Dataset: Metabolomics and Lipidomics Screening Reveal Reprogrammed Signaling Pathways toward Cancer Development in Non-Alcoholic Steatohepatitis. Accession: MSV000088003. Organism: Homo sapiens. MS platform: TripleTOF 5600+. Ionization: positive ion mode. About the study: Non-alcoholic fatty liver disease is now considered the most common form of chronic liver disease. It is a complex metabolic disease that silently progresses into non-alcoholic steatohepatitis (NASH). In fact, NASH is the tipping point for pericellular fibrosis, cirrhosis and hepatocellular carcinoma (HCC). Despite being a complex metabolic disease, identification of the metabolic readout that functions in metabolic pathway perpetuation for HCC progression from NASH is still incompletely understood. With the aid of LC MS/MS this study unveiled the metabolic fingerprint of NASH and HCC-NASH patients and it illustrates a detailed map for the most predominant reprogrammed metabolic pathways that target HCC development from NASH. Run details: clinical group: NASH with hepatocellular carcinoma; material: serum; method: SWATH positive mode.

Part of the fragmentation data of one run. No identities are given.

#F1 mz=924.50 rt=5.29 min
[307.0456,100]
[309.0368,26]
[893.7106,47]
[900.7469,90]
[901.0974,39]
[901.4410,87]
[901.7555,27]
[907.7863,30]
[908.2288,45]
[908.4196,36]
[909.7988,39]
[910.5114,24]
[910.7501,45]
[911.5771,54]
[911.9182,24]
[913.7102,24]
[913.9322,24]
[914.4873,45]
[914.8848,39]
[915.3245,45]
[921.7618,100]
[922.0319,30]

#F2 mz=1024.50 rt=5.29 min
[307.0428,100]
[308.0492,25]
[877.3757,13]
[991.1321,14]
[1001.1194,23]
[1001.4606,54]
[1001.7596,14]
[1002.7701,17]
[1002.8058,17]
[1003.3828,10]
[1008.4441,10]
[1008.7206,30]
[1010.7011,14]
[1010.7864,10]
[1011.1861,17]
[1013.9857,10]
[1014.6064,10]
[1014.9182,49]
[1015.9459,16]
[1016.0599,14]
[1016.8137,14]
[1019.1412,32]

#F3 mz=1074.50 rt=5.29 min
[307.0424,100]
[308.0475,19]
[344.9923,13]
[575.1196,13]
[1011.7161,15]
[1027.3629,15]
[1037.3090,15]
[1039.4114,15]
[1051.0447,15]
[1053.4497,12]
[1054.5455,27]
[1055.8943,15]
[1056.6194,15]
[1058.1302,12]
[1058.8378,12]
[1060.0559,15]
[1060.7733,15]
[1062.5817,31]
[1064.3497,12]
[1065.4648,43]
[1067.9006,12]
[1070.8748,12]

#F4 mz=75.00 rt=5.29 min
[50.0159,3]
[51.0228,4]
[53.0025,16]
[53.0393,3]
[55.0542,5]
[56.0489,2]
[57.0576,3]
[58.9999,6]
[59.0503,100]
[60.0460,17]
[61.0297,19]
[65.0391,13]
[68.0509,2]
[69.0445,12]
[70.0646,3]
[72.0445,3]
[73.0655,2]

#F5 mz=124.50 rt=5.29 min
[55.0179,38]
[55.0524,21]
[58.0632,79]
[59.0477,44]
[59.0704,23]
[65.0370,29]
[69.0685,20]
[73.0628,25]
[77.0379,20]
[82.0395,20]
[84.0427,19]
[86.0568,31]
[86.0947,52]
[91.0513,19]
[93.0364,24]
[94.0386,19]
[110.0322,63]
[115.0372,38]
[118.0855,78]
[119.0337,100]
[120.0265,25]
[121.0310,29]

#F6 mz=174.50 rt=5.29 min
[55.0548,36]
[56.0503,14]
[72.0812,70]
[84.0812,16]
[91.0549,12]
[104.0548,13]
[107.0494,22]
[108.0472,16]
[113.1080,27]
[118.0858,12]
[133.0311,19]
[135.0449,70]
[136.0412,41]
[136.0753,16]
[149.0241,13]
[153.0663,90]
[154.0699,14]
[157.0986,13]
[159.1142,100]
[160.1160,15]
[162.1104,13]
[171.1138,34]

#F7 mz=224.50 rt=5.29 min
[58.0660,19]
[70.0656,27]
[77.0393,27]
[85.0289,67]
[91.0545,45]
[93.0704,24]
[119.0508,53]
[121.0642,27]
[123.0451,51]
[136.0768,88]
[142.0862,46]
[147.0450,25]
[149.0246,54]
[159.0664,53]
[165.0552,100]
[177.1017,24]
[205.1602,89]
[206.1619,23]
[218.1421,95]
[219.1764,22]
[220.1830,46]
[222.1136,20]

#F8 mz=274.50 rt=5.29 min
[119.0337,3]
[136.0611,20]
[137.0447,100]
[138.0479,8]
[149.0229,26]
[150.0267,3]
[152.0574,3]
[159.0271,8]
[205.0837,2]
[268.1041,8]
[269.0959,2]

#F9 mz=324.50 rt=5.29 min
[59.0602,5]
[98.9828,4]
[137.0430,9]
[159.0260,10]
[159.1137,8]
[165.0679,4]
[168.1130,5]
[175.0023,12]
[181.0102,5]
[197.9268,7]
[279.1550,5]
[283.0555,4]
[291.0685,13]
[300.1526,5]
[301.1426,7]
[307.0409,100]
[308.0446,20]
[309.0452,11]
[310.1748,6]
[313.0543,6]
[321.1530,4]
[322.1818,5]

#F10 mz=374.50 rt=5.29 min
[73.0468,18]
[136.0729,8]
[137.0457,12]
[149.0229,30]
[199.9219,8]
[223.1076,8]
[250.9723,12]
[266.9988,73]
[267.9987,16]
[268.9955,14]
[281.0535,15]
[285.0093,8]
[329.0239,11]
[352.1917,9]
[355.0695,100]
[355.2057,8]
[356.0696,54]
[357.0645,28]
[358.0663,9]
[371.0986,55]
[371.2392,20]
[372.1045,25]

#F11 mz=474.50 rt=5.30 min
[147.0641,23]
[187.0575,12]
[207.0297,17]
[221.0821,19]
[223.1068,20]
[291.0680,14]
[295.1000,14]
[307.0439,15]
[341.0180,55]
[342.0175,17]
[343.0145,13]
[369.1228,22]
[429.0894,60]
[430.0863,24]
[431.0892,23]
[445.1212,100]
[446.1208,49]
[447.1209,20]
[458.2705,70]
[459.2767,16]
[462.1504,20]
[464.1457,13]

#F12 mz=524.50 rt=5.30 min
[137.0456,57]
[221.0857,20]
[245.0901,17]
[268.1024,54]
[269.0934,40]
[281.0512,100]
[282.0547,31]
[283.0522,19]
[291.0708,24]
[299.0635,14]
[307.0468,24]
[308.0508,13]
[326.9670,15]
[329.0308,17]
[415.0332,16]
[503.1047,67]
[504.1180,28]
[505.1085,46]
[506.0909,13]
[519.1481,62]
[520.1357,32]
[521.1449,13]

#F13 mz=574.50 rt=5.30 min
[159.0255,16]
[174.9983,2]
[221.0805,2]
[291.0676,51]
[292.0715,6]
[306.0803,3]
[307.0420,100]
[308.0417,16]
[309.0410,9]
[310.0445,3]
[313.0536,3]
[329.0234,4]
[369.1128,3]
[371.1049,2]
[420.9230,2]
[551.5090,6]
[552.5057,3]
[554.2904,4]
[559.1490,15]
[560.1447,5]
[569.2288,2]
[570.4808,3]

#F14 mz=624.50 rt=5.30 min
[221.0826,34]
[223.0801,9]
[266.9971,14]
[281.0480,15]
[313.0496,8]
[326.9581,9]
[329.0230,11]
[355.0684,88]
[356.0653,30]
[357.0671,18]
[369.1197,13]
[400.9796,13]
[577.1219,9]
[577.5111,18]
[584.2752,9]
[610.1779,100]
[611.1857,67]
[612.1845,45]
[612.2275,13]
[613.1855,38]
[614.1822,16]
[619.2680,12]

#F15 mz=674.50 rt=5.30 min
[221.0886,10]
[307.0440,22]
[341.0200,22]
[342.0287,11]
[345.0002,14]
[355.0687,20]
[369.1363,11]
[428.8353,15]
[429.0882,36]
[430.0985,13]
[455.8286,11]
[583.7341,18]
[644.7916,100]
[655.7747,11]
[657.2595,11]
[657.4038,23]
[658.4127,19]
[662.9574,10]
[666.2588,13]
[666.7682,21]
[669.3299,13]
[672.2950,17]

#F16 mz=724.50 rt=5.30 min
[307.0453,45]
[345.0021,49]
[653.9921,35]
[685.0721,20]
[695.9830,75]
[700.4006,21]
[705.5527,26]
[705.6428,26]
[710.0145,52]
[715.3546,36]
[716.0969,32]
[716.3428,63]
[716.5947,45]
[716.8473,26]
[717.2595,21]
[717.3495,42]
[718.9852,21]
[720.3566,21]
[722.0101,21]
[722.0763,47]
[722.3500,100]
[722.5996,24]

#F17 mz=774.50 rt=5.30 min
[281.0502,25]
[307.0443,66]
[751.0330,31]
[753.8581,34]
[755.5983,27]
[758.2261,61]
[758.9061,34]
[759.2672,83]
[760.2149,40]
[761.2305,58]
[764.6251,36]
[765.0225,22]
[765.3325,65]
[765.6697,36]
[765.9953,43]
[766.2377,31]
[766.3198,22]
[768.6331,45]
[769.1097,31]
[769.3525,40]
[771.8213,100]
[772.3313,41]

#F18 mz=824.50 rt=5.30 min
[307.0416,46]
[309.0354,23]
[355.0714,27]
[551.5165,32]
[570.5152,21]
[572.4969,14]
[768.4166,24]
[799.2347,16]
[801.9519,16]
[804.8878,37]
[805.6138,37]
[806.8544,16]
[807.8029,31]
[814.9835,31]
[816.4460,21]
[817.4147,16]
[819.1541,16]
[821.8806,100]
[822.3691,17]
[822.7044,17]
[822.8613,17]
[822.9055,17]

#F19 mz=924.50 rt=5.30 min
[307.0437,100]
[308.0530,40]
[900.7457,53]
[900.8078,50]
[901.1056,74]
[901.4239,58]
[901.7686,76]
[907.2524,90]
[907.7404,71]
[908.0768,37]
[908.2803,24]
[908.3994,40]
[909.2220,53]
[910.2878,42]
[910.6993,21]
[913.8771,26]
[914.3828,21]
[914.7571,21]
[914.8021,32]
[915.7565,47]
[920.7249,26]
[922.0194,53]

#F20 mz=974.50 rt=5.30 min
[307.0435,94]
[309.0534,13]
[953.2946,28]
[954.4510,74]
[954.7855,100]
[955.1214,53]
[955.4540,59]
[955.7822,30]
[959.3480,14]
[961.7719,16]
[962.1215,28]
[962.4517,41]
[962.7796,16]
[963.1115,16]
[967.4498,52]
[968.1288,61]
[968.4478,94]
[968.7964,63]
[969.1348,36]
[969.4559,30]
[969.7811,19]
[970.1091,16]

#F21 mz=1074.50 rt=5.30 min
[307.0412,100]
[309.0385,21]
[559.1487,31]
[575.1332,20]
[980.7430,17]
[986.4033,17]
[1026.6846,24]
[1027.5807,30]
[1028.6720,18]
[1031.6364,18]
[1036.1409,18]
[1047.8022,36]
[1051.4481,42]
[1057.3065,18]
[1060.1458,24]
[1060.3967,12]
[1061.9897,27]
[1062.9689,18]
[1063.9683,24]
[1066.4387,24]
[1068.6904,12]
[1069.4061,18]

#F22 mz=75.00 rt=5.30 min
[51.0223,4]
[53.0032,15]
[55.0549,9]
[56.0497,3]
[57.0553,2]
[58.0636,2]
[59.0492,100]
[60.0458,14]
[61.0288,6]
[61.0373,16]
[65.0381,3]
[69.0439,17]
[70.0657,9]
[72.0451,5]
[72.0816,3]

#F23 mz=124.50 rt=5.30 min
[55.0240,53]
[55.0536,18]
[58.0637,81]
[59.0487,46]
[59.0715,17]
[65.0362,29]
[70.0654,14]
[72.0802,22]
[73.0627,25]
[77.0377,18]
[82.0386,23]
[83.0573,16]
[86.0591,45]
[86.0956,73]
[87.0429,17]
[91.0522,16]
[107.0608,20]
[110.0328,63]
[115.0372,35]
[118.0853,100]
[119.0351,88]
[121.0327,19]

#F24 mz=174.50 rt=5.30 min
[55.0547,28]
[56.0509,16]
[59.0494,13]
[72.0810,60]
[84.0810,17]
[104.0531,18]
[107.0492,23]
[108.0456,19]
[110.0608,13]
[113.1087,35]
[118.0860,12]
[133.0320,23]
[135.0452,68]
[136.0412,52]
[136.0770,13]
[149.0239,14]
[153.0670,89]
[159.1144,100]
[160.1158,19]
[165.0584,10]
[169.0370,12]
[171.1142,35]

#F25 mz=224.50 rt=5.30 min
[70.0659,34]
[77.0388,28]
[85.0293,65]
[91.0543,51]
[93.0701,40]
[119.0490,65]
[121.0660,41]
[123.0444,54]
[129.0695,23]
[136.0769,87]
[142.0860,50]
[147.0456,29]
[149.0241,69]
[159.0658,39]
[165.0557,96]
[177.1045,43]
[205.1607,98]
[206.1609,26]
[217.1113,23]
[218.1400,100]
[219.1752,27]
[220.1818,30]

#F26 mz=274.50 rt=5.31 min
[119.0349,2]
[136.0619,20]
[137.0449,100]
[138.0477,13]
[149.0230,31]
[150.0267,4]
[152.0571,2]
[159.0277,9]
[205.0872,3]
[258.1133,2]
[268.1044,9]
[269.1062,3]

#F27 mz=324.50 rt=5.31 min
[59.0610,4]
[137.0450,14]
[159.0274,10]
[159.1143,10]
[168.1142,10]
[174.9990,21]
[175.1170,5]
[177.0866,4]
[182.0801,4]
[246.1033,4]
[267.1721,5]
[291.0695,19]
[300.1545,9]
[307.0442,100]
[308.0507,17]
[309.0442,12]
[313.0565,7]
[316.1372,4]
[318.1773,7]
[319.1331,5]
[321.1096,4]
[322.1919,6]

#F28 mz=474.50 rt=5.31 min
[147.0654,24]
[207.0300,18]
[221.0823,20]
[223.1083,20]
[281.0504,15]
[291.0696,18]
[295.1035,16]
[307.0426,26]
[341.0173,92]
[342.0213,26]
[343.0146,13]
[369.1241,23]
[429.0878,70]
[430.0804,23]
[431.0845,15]
[445.1191,100]
[446.1152,62]
[447.1183,33]
[448.1241,11]
[458.2669,82]
[459.2709,23]
[462.1427,14]

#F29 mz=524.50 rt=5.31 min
[137.0445,32]
[147.0638,14]
[221.0809,22]
[223.0600,12]
[245.0832,13]
[268.1003,26]
[269.0891,23]
[281.0495,100]
[282.0493,30]
[283.0502,16]
[291.0679,15]
[299.0641,11]
[326.9582,13]
[329.0204,15]
[415.0432,23]
[417.0309,8]
[489.0849,8]
[503.1042,41]
[504.1017,13]
[505.1042,11]
[519.1360,25]
[521.1349,18]

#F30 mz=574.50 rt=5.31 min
[159.0257,20]
[175.0001,4]
[283.0472,4]
[284.2801,3]
[291.0692,52]
[292.0768,7]
[293.0695,4]
[306.0870,3]
[307.0433,100]
[308.0454,21]
[309.0436,16]
[310.0350,3]
[329.0213,3]
[354.1839,3]
[372.1896,3]
[551.5093,3]
[556.2700,4]
[558.2663,4]
[559.1510,15]
[560.1680,3]
[561.2801,3]
[568.2574,3]

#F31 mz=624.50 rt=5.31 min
[221.0845,23]
[222.0894,10]
[267.0017,9]
[281.0525,22]
[295.1008,7]
[355.0706,71]
[356.0735,29]
[357.0668,18]
[371.1034,13]
[415.0462,9]
[601.2983,12]
[605.6658,8]
[609.6105,7]
[610.1844,100]
[611.1823,87]
[612.1448,8]
[612.1861,66]
[612.2535,7]
[613.1895,23]
[614.1697,18]
[618.2654,24]
[621.2657,7]

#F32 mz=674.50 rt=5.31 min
[221.0810,25]
[295.0991,24]
[307.0469,57]
[329.0341,27]
[341.0197,21]
[428.8394,31]
[429.0874,52]
[455.8179,30]
[583.7365,38]
[644.7825,100]
[652.1587,26]
[653.2327,34]
[655.2896,36]
[655.7983,26]
[657.5040,23]
[665.8185,27]
[666.1465,46]
[666.3215,19]
[666.7688,58]
[667.3685,23]
[667.6345,19]
[668.6091,23]

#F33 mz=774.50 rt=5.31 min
[281.0511,23]
[307.0429,50]
[657.2392,18]
[714.7050,19]
[722.0026,19]
[751.0336,88]
[754.6133,29]
[758.2291,100]
[758.3732,34]
[759.2205,53]
[760.2092,38]
[761.3474,14]
[762.2322,43]
[764.6353,36]
[765.3499,48]
[765.6553,14]
[765.9926,19]
[768.4010,15]
[770.3439,29]
[771.7964,55]
[772.2836,39]
[772.7956,19]

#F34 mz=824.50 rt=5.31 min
[112.8920,7]
[307.0411,16]
[355.0713,11]
[551.5007,9]
[552.5220,5]
[577.5126,8]
[602.9075,10]
[774.1545,6]
[793.6392,6]
[802.3519,8]
[803.8735,100]
[804.9020,19]
[805.8920,8]
[814.9859,8]
[815.2722,5]
[815.4375,8]
[820.7451,6]
[821.8777,81]
[822.1860,6]
[822.3463,14]
[822.6949,10]
[822.9076,16]

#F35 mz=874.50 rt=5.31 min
[307.0496,100]
[345.0100,25]
[402.1876,20]
[561.2266,16]
[577.5101,34]
[599.4766,26]
[607.5789,16]
[635.0481,21]
[851.2867,19]
[854.1569,19]
[854.3880,24]
[854.4239,22]
[855.4061,19]
[859.8412,83]
[862.7426,15]
[863.9418,19]
[864.8386,19]
[865.6902,53]
[866.9122,15]
[868.4448,19]
[868.7053,19]
[871.3420,15]

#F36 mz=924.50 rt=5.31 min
[307.0463,100]
[308.0539,25]
[798.5003,21]
[900.7758,70]
[901.1017,61]
[901.4417,62]
[904.0801,28]
[906.2725,45]
[907.2910,45]
[908.3909,22]
[908.7314,22]
[912.7429,23]
[913.4801,22]
[914.2656,22]
[914.4194,56]
[914.7827,37]
[915.0657,25]
[915.3887,17]
[917.9587,22]
[921.4149,17]
[921.7664,17]
[921.9955,20]

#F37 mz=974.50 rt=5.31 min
[307.0466,47]
[310.0400,14]
[821.8594,12]
[821.8870,14]
[954.4554,82]
[954.7899,100]
[955.1290,50]
[955.4628,50]
[955.7907,30]
[961.7983,22]
[962.1134,51]
[962.4524,47]
[962.7975,19]
[963.1502,36]
[967.4415,19]
[967.7770,26]
[968.1235,79]
[968.4694,91]
[968.8041,90]
[969.1328,68]
[969.4594,31]
[969.7788,56]

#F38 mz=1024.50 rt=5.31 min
[291.0836,18]
[307.0419,100]
[308.0383,18]
[309.0511,15]
[366.1408,12]
[961.0293,23]
[978.6611,15]
[995.7707,16]
[1000.9289,19]
[1005.8292,35]
[1011.4919,30]
[1013.1400,16]
[1014.9263,16]
[1015.8223,24]
[1015.9343,20]
[1018.3484,16]
[1018.4715,18]
[1019.4213,20]
[1020.0751,31]
[1020.7924,35]
[1021.1173,35]
[1021.9027,16]

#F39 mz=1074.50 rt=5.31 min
[194.9661,11]
[261.0660,9]
[274.0848,20]
[307.0398,100]
[308.0440,21]
[309.0411,26]
[344.9926,22]
[791.5718,22]
[800.2651,22]
[876.4101,17]
[894.2557,12]
[933.7848,18]
[954.8755,18]
[996.2922,18]
[1044.5448,25]
[1057.8505,25]
[1058.5809,19]
[1062.6237,13]
[1064.8713,13]
[1065.9177,19]
[1066.9323,19]
[1068.0581,19]

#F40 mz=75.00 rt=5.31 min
[51.0226,2]
[53.0008,24]
[53.0367,5]
[54.0335,2]
[55.0516,6]
[58.8647,3]
[59.0483,100]
[60.0441,17]
[61.0323,14]
[65.0382,2]
[69.0431,12]
[70.0625,5]
[72.0463,2]
[73.0595,2]

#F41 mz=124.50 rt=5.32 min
[55.0224,41]
[55.0520,19]
[58.0648,100]
[59.0483,50]
[59.0709,23]
[65.0382,24]
[70.0632,14]
[72.0792,20]
[73.0640,24]
[77.0383,16]
[82.0380,16]
[84.0436,19]
[84.0787,17]
[86.0955,67]
[87.0429,14]
[91.0530,24]
[110.0315,48]
[115.0381,45]
[116.0681,13]
[118.0869,87]
[119.0360,81]
[121.0347,32]

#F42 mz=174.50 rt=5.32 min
[55.0547,31]
[56.0498,18]
[61.0110,16]
[72.0814,67]
[84.0810,19]
[91.0557,14]
[104.0527,15]
[107.0495,32]
[108.0460,18]
[113.1076,30]
[133.0329,21]
[135.0447,72]
[136.0412,47]
[136.0764,14]
[146.0627,17]
[149.0239,20]
[153.0667,97]
[154.0708,16]
[157.0968,16]
[159.1141,100]
[162.1146,13]
[171.1140,39]

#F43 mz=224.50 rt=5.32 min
[58.0645,18]
[70.0639,31]
[77.0374,22]
[85.0265,61]
[91.0523,55]
[93.0689,24]
[119.0470,60]
[121.0648,42]
[123.0436,50]
[136.0742,100]
[137.0739,28]
[142.0856,59]
[147.0429,31]
[149.0229,46]
[159.0656,34]
[163.0376,19]
[165.0548,91]
[177.1075,39]
[205.1591,73]
[218.1393,87]
[219.1723,24]
[220.1803,37]

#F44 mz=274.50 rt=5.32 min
[119.0344,5]
[121.0262,2]
[136.0617,32]
[137.0452,100]
[138.0471,9]
[149.0234,40]
[150.0265,4]
[152.0566,4]
[159.0277,11]
[205.0861,4]
[223.1059,2]
[257.1174,2]
[258.1170,3]
[268.1045,13]
[269.1049,5]

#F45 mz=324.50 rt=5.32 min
[137.0464,7]
[152.0661,6]
[157.0967,5]
[159.0287,7]
[159.1117,8]
[168.1086,5]
[171.1137,5]
[175.0004,17]
[181.0956,5]
[191.0857,4]
[197.9247,4]
[222.1164,4]
[291.0706,14]
[301.1483,7]
[307.0428,100]
[308.0450,15]
[309.0431,13]
[312.2234,4]
[313.0472,4]
[316.1486,4]
[320.1624,7]
[322.1854,7]

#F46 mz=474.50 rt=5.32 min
[147.0643,25]
[207.0277,22]
[221.0841,23]
[223.1070,26]
[281.0492,16]
[291.0720,15]
[295.1010,19]
[307.0428,19]
[341.0162,100]
[342.0185,42]
[343.0114,25]
[369.1188,18]
[429.0895,64]
[430.0882,19]
[431.0892,22]
[445.1181,84]
[446.1245,35]
[447.1150,24]
[448.1140,12]
[458.2746,52]
[459.1703,16]
[462.1445,15]

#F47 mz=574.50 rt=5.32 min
[159.0258,14]
[175.0006,3]
[221.0775,3]
[291.0682,54]
[292.0733,7]
[293.0697,3]
[301.1174,2]
[307.0424,100]
[308.0430,10]
[309.0390,9]
[322.0570,2]
[329.0207,6]
[345.0020,2]
[354.1760,3]
[552.2067,3]
[554.2815,4]
[555.2457,2]
[556.2903,2]
[559.1464,21]
[560.1620,6]
[561.2008,2]
[567.3250,4]

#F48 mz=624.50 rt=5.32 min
[221.0833,11]
[281.0579,7]
[295.1079,9]
[307.0514,4]
[329.0231,7]
[355.0703,48]
[356.0740,18]
[357.0681,10]
[358.0672,7]
[576.8312,5]
[601.2969,5]
[602.3440,6]
[609.6102,5]
[610.1857,100]
[611.1877,72]
[612.1867,48]
[612.4780,5]
[613.1914,16]
[614.1824,10]
[614.2679,6]
[615.1651,5]
[617.1729,6]

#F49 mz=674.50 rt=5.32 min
[221.0858,29]
[307.0469,30]
[341.0184,28]
[342.0381,17]
[344.9958,30]
[355.0705,22]
[356.0686,20]
[428.8364,28]
[430.0931,38]
[433.0630,19]
[583.7291,66]
[644.7888,100]
[645.7999,35]
[655.2838,42]
[655.9377,28]
[656.2170,22]
[661.8174,19]
[665.5574,19]
[666.7762,34]
[667.3242,44]
[668.2927,22]
[671.6100,16]

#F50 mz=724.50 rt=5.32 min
[307.0427,75]
[308.0499,34]
[425.3578,42]
[695.9775,52]
[703.2952,36]
[704.3115,48]
[707.9794,43]
[709.6638,48]
[710.0040,100]
[710.3424,38]
[710.5851,59]
[712.6336,43]
[714.9766,38]
[716.0884,82]
[716.3304,86]
[716.5909,91]
[716.8553,50]
[717.3382,31]
[720.3656,39]
[721.5891,50]
[722.0768,79]
[722.3460,82]

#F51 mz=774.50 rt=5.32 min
[281.0477,23]
[307.0449,19]
[341.0163,29]
[345.0005,19]
[429.0930,26]
[467.3970,17]
[503.1028,37]
[564.4842,15]
[751.0306,33]
[754.0950,35]
[755.6743,17]
[758.2081,100]
[758.3786,17]
[759.2359,59]
[760.2447,22]
[761.2242,13]
[762.6392,17]
[765.9897,37]
[766.6466,30]
[768.1168,17]
[771.8081,22]
[772.3043,64]

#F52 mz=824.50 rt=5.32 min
[307.0501,11]
[538.5772,3]
[549.4857,3]
[577.4996,2]
[602.9140,5]
[652.9628,6]
[802.2466,4]
[803.8818,42]
[804.8784,12]
[807.3295,3]
[807.8292,3]
[810.0093,3]
[811.3229,6]
[815.2520,3]
[815.7134,2]
[817.3517,2]
[819.8812,2]
[820.3371,3]
[821.3780,4]
[821.8887,100]
[822.7264,3]
[822.8904,19]

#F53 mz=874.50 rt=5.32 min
[291.0710,16]
[307.0520,48]
[308.0490,28]
[344.9827,13]
[577.5184,23]
[591.5005,26]
[593.5500,12]
[603.5280,15]
[651.2226,12]
[746.6637,13]
[820.3220,10]
[851.4678,11]
[856.8476,11]
[858.9572,11]
[859.8429,100]
[859.9117,16]
[860.8339,25]
[861.8442,21]
[862.0061,11]
[862.3171,14]
[866.3195,14]
[872.7116,21]

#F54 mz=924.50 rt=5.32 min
[307.0441,97]
[559.1772,44]
[603.5383,25]
[605.5717,33]
[843.8607,54]
[859.8369,66]
[900.7808,75]
[901.1041,81]
[904.8804,43]
[905.8418,31]
[906.2404,100]
[907.2524,37]
[907.8395,31]
[908.0880,25]
[913.9217,50]
[914.4127,31]
[914.7202,25]
[914.8953,37]
[920.7720,25]
[921.3610,25]
[921.9255,37]
[922.0134,38]

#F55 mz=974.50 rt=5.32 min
[307.0462,60]
[803.8755,25]
[822.8825,22]
[859.8201,26]
[954.4606,89]
[954.7849,87]
[955.1320,50]
[955.4562,52]
[955.8073,47]
[960.7035,52]
[962.1011,26]
[962.4506,57]
[962.7732,34]
[963.1150,43]
[963.4529,41]
[967.0785,23]
[967.4299,23]
[967.7769,43]
[968.1221,66]
[968.4786,54]
[968.8010,100]
[970.1188,20]

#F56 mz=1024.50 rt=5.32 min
[307.0506,100]
[309.0401,34]
[947.3560,26]
[968.1064,33]
[979.9359,33]
[992.4556,40]
[992.7595,30]
[1001.7845,20]
[1005.8383,47]
[1008.7786,20]
[1009.8015,20]
[1010.0842,47]
[1011.1437,34]
[1011.1752,20]
[1011.4850,27]
[1012.0735,41]
[1012.7655,41]
[1013.7500,51]
[1014.3841,41]
[1016.4566,20]
[1019.9174,20]
[1021.8010,20]

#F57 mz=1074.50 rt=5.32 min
[307.0452,100]
[814.6610,15]
[859.8512,32]
[895.7108,21]
[967.7681,17]
[1033.7261,17]
[1035.0614,17]
[1053.3792,17]
[1054.5529,17]
[1055.4221,35]
[1055.8190,17]
[1057.1134,17]
[1057.2833,52]
[1061.1808,12]
[1061.6686,23]
[1061.7789,12]
[1061.9446,53]
[1063.5099,12]
[1063.9659,18]
[1068.4421,26]
[1069.8103,12]
[1070.1290,47]

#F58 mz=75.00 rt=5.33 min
[50.0152,2]
[51.0224,4]
[53.0011,22]
[53.0376,5]
[55.0511,5]
[56.0479,3]
[57.0664,3]
[59.0484,100]
[60.0428,11]
[61.0253,7]
[61.0384,8]
[65.0400,2]
[67.0484,3]
[68.0493,3]
[69.0424,12]
[70.0636,2]
[72.0413,3]
[72.0811,2]
[73.0629,13]

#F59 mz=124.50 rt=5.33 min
[55.0251,40]
[55.0544,18]
[58.0653,72]
[59.0498,49]
[59.0723,22]
[65.0384,20]
[70.0638,17]
[72.0804,31]
[73.0660,29]
[77.0376,23]
[82.0410,17]
[84.0447,16]
[84.0826,20]
[86.0608,25]
[86.0974,73]
[87.0450,22]
[94.0392,16]
[110.0355,44]
[115.0406,33]
[118.0874,100]
[119.0359,75]
[121.0329,29]

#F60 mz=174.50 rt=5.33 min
[55.0544,31]
[56.0498,17]
[59.0505,13]
[61.0113,13]
[72.0802,61]
[84.0802,13]
[104.0525,16]
[107.0492,31]
[108.0478,14]
[113.1065,27]
[133.0305,21]
[135.0430,71]
[136.0385,45]
[136.0713,14]
[146.0630,17]
[149.0211,13]
[153.0648,87]
[159.1117,100]
[160.1137,19]
[162.1106,13]
[169.0363,12]
[171.1113,46]
